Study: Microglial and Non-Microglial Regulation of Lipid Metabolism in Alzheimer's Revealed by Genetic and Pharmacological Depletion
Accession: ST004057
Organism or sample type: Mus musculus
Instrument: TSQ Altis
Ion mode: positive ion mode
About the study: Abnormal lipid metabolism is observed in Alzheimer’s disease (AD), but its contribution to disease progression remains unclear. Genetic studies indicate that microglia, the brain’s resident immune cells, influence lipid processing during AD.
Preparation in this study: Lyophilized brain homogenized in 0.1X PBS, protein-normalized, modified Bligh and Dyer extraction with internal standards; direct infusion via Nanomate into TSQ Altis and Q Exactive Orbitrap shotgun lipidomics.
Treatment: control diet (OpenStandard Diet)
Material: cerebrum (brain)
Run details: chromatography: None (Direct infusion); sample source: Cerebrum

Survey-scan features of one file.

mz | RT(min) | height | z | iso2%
717.8 | 0.06 | 7.2e4 | - | -
656.2 | 0.09 | 2.4e5 | 1 | -
663.3 | 0.09 | 1.7e5 | - | -
723.9 | 0.09 | 7.4e4 | - | -
622.8 | 0.10 | 8.3e4 | - | -
759.6 | 0.10 | 8.3e4 | - | -
482.8 | 0.10 | 8.2e4 | - | -
747.5 | 0.10 | 4.6e4 | - | -
767.6 | 0.10 | 3.1e4 | - | -
569.0 | 0.11 | 2.7e5 | - | -
746.6 | 0.11 | 5.5e4 | - | -
528.6 | 0.12 | 4.8e5 | - | -
491.4 | 0.12 | 1.4e5 | - | -
522.5 | 0.12 | 6.9e4 | - | -
530.6 | 0.14 | 6.0e4 | - | -
665.7 | 0.14 | 4.7e4 | - | -
494.0 | 0.15 | 1.4e5 | - | -
572.2 | 0.16 | 6.6e5 | - | -
711.1 | 0.16 | 7.3e4 | - | -
752.6 | 0.16 | 5.4e4 | - | -
621.8 | 0.17 | 2.5e5 | - | -
770.7 | 0.17 | 3.8e4 | - | -
529.6 | 0.19 | 2.9e5 | - | -
655.0 | 0.20 | 1.0e5 | - | -
688.6 | 0.20 | 4.9e4 | - | -
769.2 | 0.20 | 4.8e4 | - | -
662.5 | 0.21 | 1.5e5 | - | -
671.6 | 0.21 | 8.2e4 | - | -
644.8 | 0.21 | 4.9e4 | - | -
800.8 | 0.21 | 3.8e4 | - | -
707.7 | 0.21 | 2.3e4 | - | -
623.0 | 0.23 | 6.8e4 | - | -
567.4 | 0.25 | 2.2e5 | - | -
